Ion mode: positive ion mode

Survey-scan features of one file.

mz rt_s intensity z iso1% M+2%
705.682 1038 4.9e1 - - -
661.611 1039 1.2e2 - - -
611.609 1039 1.0e2 - - -
429.304 1039 8.0e1 - - -
691.657 1039 7.4e1 - - -
788.591 1039 5.7e1 - - -
215.126 1039 4.3e1 - - -
698.600 1039 1.4e2 - - -
647.596 1039 1.3e2 - - -
685.578 1039 1.0e2 - - -
541.435 1039 1.0e2 - - -
397.332 1039 9.0e1 - - -
583.461 1039 8.8e1 - - -
700.194 1039 8.4e1 - - -
653.650 1039 6.3e1 - - -
354.287 1039 6.1e1 - - -
412.385 1039 5.3e1 - - -
336.292 1039 5.0e1 - - -
467.415 1040 1.4e2 - - -
668.589 1040 1.2e2 - - -
366.313 1040 1.1e2 - - -
692.677 1040 1.0e2 - - -
449.367 1040 9.9e1 - - -
721.545 1040 8.7e1 - - -
677.653 1040 8.3e1 - - -
716.678 1040 8.1e1 - - -
470.457 1040 8.0e1 - - -
405.314 1040 8.0e1 - - -
694.475 1040 5.9e1 - - -
717.532 1040 5.4e1 - - -
834.208 1040 4.9e1 - - -
229.141 1040 4.5e1 - - -
533.468 1040 1.5e2 - - -
451.391 1040 1.1e2 - - -
669.583 1040 1.0e2 - - -
651.633 1040 9.8e1 - - -
447.357 1040 9.7e1 - - -
909.629 1040 9.0e1 - - -
397.339 1040 8.2e1 - - -
454.433 1040 7.3e1 - - -
433.345 1040 6.1e1 - - -
432.345 1040 5.0e1 - - -
530.441 1041 1.4e2 - - -
688.649 1041 1.4e2 - - -
465.405 1041 1.3e2 - - -
599.494 1041 1.0e2 - - -
429.310 1041 9.6e1 - - -
688.513 1041 9.4e1 - - -
460.368 1041 8.3e1 - - -
905.675 1041 7.3e1 - - -
471.357 1041 7.2e1 - - -
780.650 1041 6.8e1 - - -
727.614 1041 6.6e1 - - -
322.287 1041 5.1e1 - - -
473.364 1041 1.2e2 - - -
690.664 1041 1.2e2 - - -
395.330 1041 8.4e1 - - -
689.520 1041 8.3e1 - - -
434.358 1041 7.4e1 - - -
612.158 1041 6.9e1 - - -
456.441 1041 6.6e1 - - -
918.667 1041 6.0e1 - - -
949.710 1041 4.9e1 - - -
384.345 1041 4.9e1 - - -
678.658 1042 1.3e2 - - -
527.416 1042 1.3e2 - - -
559.478 1042 1.2e2 - - -
712.600 1042 1.1e2 - - -
696.603 1042 1.1e2 - - -
437.376 1042 9.5e1 - - -
865.597 1042 8.8e1 - - -
706.702 1042 7.3e1 - - -
411.358 1042 7.1e1 - - -
703.677 1042 5.6e1 - - -
349.289 1042 4.2e1 - - -
459.348 1042 1.1e2 - - -
904.675 1042 1.1e2 - - -
998.245 1042 6.3e1 - - -
444.346 1042 5.2e1 - - -
103.958 1042 3.8e1 - - -
663.632 1043 1.1e2 - - -
555.551 1043 8.6e1 - - -
489.325 1043 8.4e1 - - -
659.495 1043 7.9e1 - - -
426.397 1043 7.4e1 - - -
556.567 1043 6.8e1 - - -
667.664 1043 6.3e1 - - -
874.655 1043 5.8e1 - - -
834.222 1043 5.5e1 - - -
906.688 1043 4.4e1 - - -
615.509 1043 1.5e2 - - -
652.653 1043 1.3e2 - - -
599.515 1043 1.2e2 - - -
597.593 1043 1.1e2 - - -
453.404 1043 1.1e2 - - -
408.348 1043 1.0e2 - - -
583.580 1043 9.7e1 - - -
540.430 1043 9.0e1 - - -
511.482 1044 1.3e2 - - -
766.531 1044 1.2e2 - - -
515.419 1044 1.0e2 - - -
486.395 1044 8.5e1 - - -
541.426 1044 8.0e1 - - -
665.642 1044 7.9e1 - - -
832.224 1044 7.8e1 - - -
751.505 1044 6.8e1 - - -
553.427 1044 5.6e1 - - -
381.324 1044 5.6e1 - - -
531.428 1044 1.4e2 - - -
821.571 1044 1.2e2 1 65 -
437.373 1044 9.3e1 - - -
420.343 1044 8.3e1 - - -
569.566 1044 8.2e1 - - -
673.620 1044 8.1e1 - - -
837.561 1044 7.3e1 - - -
392.306 1044 5.6e1 - - -
427.388 1044 5.3e1 - - -
428.408 1044 4.9e1 - - -
732.713 1044 4.7e1 - - -
609.593 1045 1.4e2 - - -
559.480 1045 1.2e2 - - -
545.468 1045 1.1e2 - - -
597.486 1045 9.6e1 - - -
514.418 1045 8.1e1 - - -
830.615 1045 6.1e1 - - -
513.510 1045 5.6e1 - - -
430.322 1045 5.3e1 - - -
382.332 1045 4.9e1 - - -
637.616 1045 1.3e2 - - -
786.630 1045 1.0e2 - - -
651.637 1045 8.7e1 - - -
352.302 1045 5.4e1 - - -
917.656 1045 4.8e1 - - -
403.300 1045 4.5e1 - - -
453.399 1046 1.1e2 - - -
474.388 1046 1.0e2 - - -
832.215 1046 8.5e1 - - -
786.618 1046 8.1e1 - - -
483.365 1046 7.0e1 - - -
644.476 1046 6.7e1 - - -
472.377 1046 6.2e1 - - -
750.504 1046 4.7e1 - - -
719.698 1046 4.6e1 - - -
182.190 1046 3.9e1 - - -
623.609 1046 1.3e2 - - -
473.364 1046 1.1e2 - - -
677.627 1046 1.1e2 - - -
766.509 1046 9.9e1 - - -
423.344 1046 8.7e1 - - -
763.500 1046 6.5e1 - - -
542.545 1046 5.9e1 - - -
794.555 1047 1.4e2 - - -
629.536 1047 1.4e2 - - -
702.517 1047 1.2e2 - - -
733.530 1047 1.0e2 - - -
724.627 1047 7.8e1 - - -
790.585 1047 6.7e1 - - -
732.688 1047 6.3e1 - - -
703.656 1047 5.2e1 - - -
322.292 1047 4.4e1 - - -
806.564 1047 1.5e2 1 59 -
633.589 1047 1.4e2 - - -
585.480 1047 1.3e2 - - -
659.597 1047 1.1e2 - - -
771.449 1047 1.0e2 - - -
689.503 1047 9.9e1 - - -
799.520 1047 7.7e1 - - -
433.339 1047 6.6e1 - - -
527.523 1047 6.4e1 - - -
472.369 1047 6.0e1 - - -
705.493 1047 5.9e1 - - -
367.309 1047 5.0e1 - - -
643.556 1048 1.1e2 - - -
645.590 1048 1.1e2 - - -
742.589 1048 8.3e1 - - -
600.525 1048 1.5e2 - - -
495.449 1048 1.5e2 - - -
468.376 1048 1.1e2 - - -
686.632 1048 1.0e2 - - -
692.681 1048 1.0e2 - - -
669.556 1048 9.0e1 - - -
834.211 1048 6.4e1 - - -
654.565 1049 1.5e2 - - -
589.526 1049 1.4e2 - - -
612.509 1049 1.3e2 - - -
517.424 1049 1.3e2 - - -
397.339 1049 9.8e1 - - -
611.613 1049 8.9e1 - - -
470.457 1049 8.5e1 - - -
716.679 1049 8.4e1 - - -
217.103 1049 7.9e1 - - -
540.427 1049 7.8e1 - - -
349.281 1049 3.6e1 - - -
498.391 1049 1.5e2 - - -
595.581 1049 1.5e2 - - -
599.496 1049 1.2e2 - - -
527.416 1049 1.1e2 - - -
460.376 1049 1.0e2 - - -
569.575 1049 9.1e1 - - -
645.467 1049 9.0e1 - - -
723.610 1049 8.4e1 - - -
638.527 1049 8.0e1 - - -
425.374 1049 7.8e1 - - -
833.216 1049 7.1e1 - - -
402.288 1049 5.9e1 - - -
381.321 1049 5.4e1 - - -
418.327 1049 4.0e1 - - -
507.447 1050 1.5e2 - - -
598.511 1050 1.4e2 - - -
465.405 1050 1.3e2 - - -
553.443 1050 8.7e1 - - -
394.337 1050 8.4e1 - - -
583.467 1050 8.0e1 - - -
575.409 1050 8.0e1 - - -
732.568 1050 7.9e1 - - -
747.561 1050 7.7e1 - - -
434.364 1050 7.7e1 - - -
713.609 1050 7.3e1 - - -
625.510 1050 7.2e1 - - -
660.473 1050 5.5e1 - - -
780.670 1050 3.9e1 - - -
530.451 1050 1.5e2 - - -
561.491 1050 1.5e2 - - -
610.517 1050 1.3e2 - - -
651.646 1050 8.5e1 - - -
619.435 1050 5.5e1 - - -
392.298 1050 5.4e1 - - -
481.435 1051 1.3e2 - - -
668.586 1051 1.2e2 - - -
473.369 1051 1.1e2 - - -
501.399 1051 9.8e1 - - -
541.535 1051 9.7e1 - - -
704.684 1051 8.8e1 - - -
584.587 1051 8.0e1 - - -
759.594 1051 6.1e1 - - -
412.379 1051 5.5e1 - - -
428.405 1051 4.6e1 - - -
103.958 1051 4.2e1 - - -
672.612 1051 1.5e2 - - -
448.377 1051 9.7e1 - - -
721.560 1051 9.2e1 - - -
713.589 1051 8.0e1 - - -
555.549 1051 7.9e1 - - -
371.269 1051 6.2e1 - - -
788.580 1051 5.8e1 - - -
528.535 1051 5.6e1 - - -
465.400 1052 1.5e2 - - -
575.513 1052 1.5e2 - - -
514.416 1052 1.0e2 - - -
462.388 1052 9.8e1 - - -
730.670 1052 9.8e1 - - -
617.458 1052 8.0e1 - - -
704.534 1052 7.4e1 - - -
471.366 1052 6.9e1 - - -
417.315 1052 6.7e1 - - -
549.502 1052 1.5e2 - - -
581.565 1052 1.3e2 - - -
477.400 1052 1.2e2 - - -
366.311 1052 1.1e2 - - -
483.455 1052 9.6e1 - - -
683.587 1052 9.3e1 - - -
669.571 1052 8.9e1 - - -
409.346 1052 8.9e1 - - -
456.436 1052 7.4e1 - - -
729.577 1052 6.6e1 - - -
354.282 1052 5.1e1 - - -
638.634 1053 1.5e2 - - -
658.610 1053 1.5e2 - - -
438.381 1053 1.5e2 - - -
652.638 1053 1.4e2 - - -
678.653 1053 1.4e2 - - -
688.641 1053 1.3e2 - - -
643.547 1053 1.2e2 - - -
629.548 1053 1.0e2 - - -
716.668 1053 9.7e1 - - -
434.376 1053 9.1e1 - - -
860.639 1053 6.2e1 - - -
584.604 1053 5.9e1 - - -
368.311 1053 5.0e1 - - -
499.500 1053 4.2e1 - - -
584.486 1053 1.5e2 - - -
441.360 1053 1.4e2 - - -
512.408 1053 1.3e2 - - -
451.395 1053 1.1e2 - - -
425.364 1053 1.0e2 - - -
411.350 1053 8.7e1 - - -
380.322 1053 8.2e1 - - -
694.695 1053 7.7e1 - - -
511.386 1053 5.5e1 - - -
458.361 1053 5.3e1 - - -
512.400 1054 1.5e2 - - -
589.530 1054 1.4e2 - - -
712.613 1054 1.2e2 - - -
559.478 1054 1.0e2 - - -
665.629 1054 1.0e2 - - -
423.348 1054 9.9e1 - - -
702.665 1054 9.9e1 - - -
677.640 1054 8.6e1 - - -
746.554 1054 8.6e1 - - -
497.380 1054 6.6e1 - - -
626.629 1054 6.2e1 - - -
693.673 1054 6.0e1 - - -
705.678 1054 5.9e1 - - -
612.625 1054 5.7e1 - - -
352.301 1054 4.3e1 - - -
635.606 1054 1.5e2 - - -
512.503 1054 1.4e2 - - -
436.378 1054 9.6e1 - - -
422.364 1054 9.4e1 - - -
597.602 1054 9.2e1 - - -
659.500 1054 8.8e1 - - -
439.392 1054 8.8e1 - - -
433.337 1054 7.6e1 - - -
675.639 1054 7.4e1 - - -
705.502 1054 7.2e1 - - -
405.305 1054 5.8e1 - - -
834.220 1054 5.4e1 - - -
432.342 1054 4.9e1 - - -
647.606 1055 1.3e2 - - -
626.537 1055 1.1e2 - - -
682.603 1055 1.1e2 - - -
446.341 1055 9.0e1 - - -
500.403 1055 7.4e1 - - -
482.822 1055 5.6e1 - - -
457.346 1055 5.2e1 - - -
291.250 1055 4.2e1 - - -
637.619 1055 1.3e2 - - -
102.090 1055 8.4e1 - - -
745.569 1055 7.0e1 - - -
434.367 1055 6.7e1 - - -
523.838 1055 6.0e1 - - -
500.499 1055 4.7e1 - - -
487.365 1056 1.4e2 - - -
105.957 1056 1.2e2 - - -
661.623 1056 9.2e1 - - -
702.655 1056 8.6e1 - - -
744.554 1056 7.8e1 - - -
790.222 1056 7.6e1 - - -
720.596 1056 6.2e1 - - -
707.695 1056 5.7e1 - - -
430.319 1056 5.4e1 - - -
559.470 1056 1.4e2 - - -
415.295 1056 1.1e2 - - -
692.664 1056 1.1e2 - - -
781.173 1056 8.7e1 - - -
575.402 1056 8.4e1 - - -
675.498 1056 7.3e1 - - -
359.232 1056 5.6e1 - - -
533.354 1057 9.2e1 - - -
371.272 1057 9.1e1 - - -
707.487 1057 8.5e1 - - -
747.551 1057 7.1e1 - - -
667.671 1057 5.6e1 - - -
540.411 1057 5.5e1 - - -
749.512 1057 5.5e1 - - -
719.699 1057 4.4e1 - - -
746.721 1057 4.4e1 - - -
427.392 1057 3.7e1 - - -
273.166 1057 1.3e2 - - -
429.309 1057 1.1e2 - - -
313.232 1057 1.0e2 - - -
597.593 1057 8.4e1 - - -
611.498 1057 6.8e1 - - -
469.362 1057 6.3e1 - - -
229.140 1057 6.0e1 - - -
440.418 1057 5.9e1 - - -
354.289 1057 4.7e1 - - -
481.429 1058 1.3e2 - - -
489.328 1058 1.2e2 - - -
613.520 1058 1.2e2 - - -
631.574 1058 1.1e2 - - -
500.411 1058 8.2e1 - - -
595.465 1058 7.6e1 - - -
619.420 1058 7.3e1 - - -
689.645 1058 6.9e1 - - -
666.558 1058 8.4e1 - - -
583.588 1058 8.3e1 - - -
456.441 1058 7.3e1 - - -
403.292 1058 4.8e1 - - -
764.520 1058 4.3e1 - - -
488.400 1059 1.2e2 - - -
327.242 1059 5.2e1 - - -
744.703 1059 5.2e1 - - -
686.628 1059 1.3e2 - - -
617.557 1059 1.2e2 - - -
555.555 1059 8.5e1 - - -
555.439 1059 8.5e1 - - -
501.394 1059 8.3e1 - - -
539.413 1059 6.0e1 - - -
832.623 1059 4.5e1 - - -
331.200 1059 4.1e1 - - -
473.358 1060 1.4e2 - - -
745.574 1060 8.5e1 - - -
689.510 1060 8.1e1 - - -
597.603 1060 8.1e1 - - -
697.585 1060 7.4e1 - - -
691.661 1060 6.7e1 - - -
412.374 1060 6.3e1 - - -
443.322 1060 1.0e2 - - -
462.393 1060 1.0e2 - - -
